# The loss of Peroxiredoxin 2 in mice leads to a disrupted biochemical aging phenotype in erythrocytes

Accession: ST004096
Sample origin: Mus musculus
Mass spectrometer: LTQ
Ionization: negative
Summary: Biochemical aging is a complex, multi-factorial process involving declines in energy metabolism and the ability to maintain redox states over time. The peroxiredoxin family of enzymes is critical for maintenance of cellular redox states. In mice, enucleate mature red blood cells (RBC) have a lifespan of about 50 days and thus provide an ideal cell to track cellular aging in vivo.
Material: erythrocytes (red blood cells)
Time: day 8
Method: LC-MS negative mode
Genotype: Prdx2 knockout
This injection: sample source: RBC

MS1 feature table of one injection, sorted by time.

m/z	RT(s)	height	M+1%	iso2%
432.5	354	2.4e3	-	-
807.8	355	8.5e3	-	-
555.9	355	8.4e3	-	-
752.4	355	7.0e3	-	-
607.5	355	6.9e3	-	-
130.2	355	6.0e3	-	-
375.2	355	5.6e3	-	-
810.4	355	5.1e3	-	-
612.0	355	4.5e3	-	-
602.6	355	4.4e3	-	-
765.4	355	4.0e3	-	-
814.5	355	3.5e3	-	-
574.6	355	3.0e3	-	-
584.1	355	2.9e3	-	-
238.3	355	2.7e3	-	-
357.2	355	7.5e3	-	-
723.8	355	5.4e3	-	-
210.2	355	5.4e3	-	-
812.5	355	5.1e3	76	-
275.1	355	4.5e3	-	-
469.2	355	4.1e3	-	-
504.6	355	3.7e3	-	-
750.2	355	3.5e3	-	-
682.1	355	3.2e3	-	-
698.4	355	3.1e3	-	-
630.4	355	2.8e3	-	-
696.3	355	2.8e3	-	-
222.2	355	2.5e3	-	-
885.9	356	1.1e4	-	-
250.3	356	9.8e3	-	-
398.5	356	8.7e3	-	-
373.7	356	7.1e3	-	-
493.4	356	5.0e3	-	-
618.4	356	4.4e3	-	-
352.2	356	4.2e3	-	-
449.5	356	3.8e3	-	-
266.2	356	3.3e3	-	-
708.2	356	3.0e3	-	-
486.9	356	2.8e3	-	-
864.0	356	7.7e3	-	-
462.3	356	6.9e3	-	-
180.1	356	6.1e3	-	-
748.9	356	5.2e3	-	-
709.0	356	4.7e3	-	-
440.4	356	2.7e3	-	-
687.9	356	2.2e3	-	-
313.3	356	1.2e4	-	-
460.4	356	8.8e3	-	-
209.1	356	7.0e3	-	-
902.7	356	6.3e3	-	-
371.7	356	5.6e3	-	-
443.8	356	4.4e3	-	-
638.7	357	1.0e4	-	-
337.4	357	7.6e3	-	-
735.1	357	6.9e3	-	-
830.3	357	6.1e3	-	-
338.6	357	5.5e3	-	-
456.5	357	4.4e3	-	-
377.4	357	3.8e3	-	-
641.9	357	3.6e3	-	-
276.3	357	2.9e3	-	-
428.3	357	2.8e3	-	-
954.1	357	2.8e3	-	-
494.5	357	2.7e3	-	-
828.4	357	1.1e4	-	-
872.2	357	9.2e3	-	-
653.9	357	7.1e3	-	-
463.5	357	4.3e3	-	-
427.3	357	3.9e3	-	-
822.3	357	3.8e3	-	-
291.3	357	3.5e3	-	-
780.2	357	3.5e3	-	-
841.4	357	3.3e3	-	-
387.5	357	2.4e3	-	-
397.5	358	9.9e3	-	-
212.2	358	9.1e3	-	-
863.1	358	8.9e3	-	-
141.2	358	8.7e3	-	-
867.1	358	7.8e3	-	-
809.2	358	7.2e3	-	-
251.3	358	7.0e3	-	-
207.2	358	5.9e3	-	-
328.5	358	5.5e3	-	-
721.6	358	4.8e3	-	-
258.3	358	4.3e3	-	-
677.7	358	3.8e3	-	-
853.9	358	3.6e3	-	-
247.1	358	3.4e3	-	-
156.2	358	3.2e3	-	-
430.7	358	3.1e3	-	-
302.4	358	2.8e3	-	-
848.3	358	9.6e3	-	-
722.6	358	8.0e3	-	-
451.3	358	3.6e3	-	-
654.6	358	3.2e3	-	-
771.7	358	3.1e3	-	-
470.3	358	2.5e3	-	-
289.3	358	2.5e3	-	-
508.7	358	2.3e3	-	-
635.6	359	8.5e3	-	-
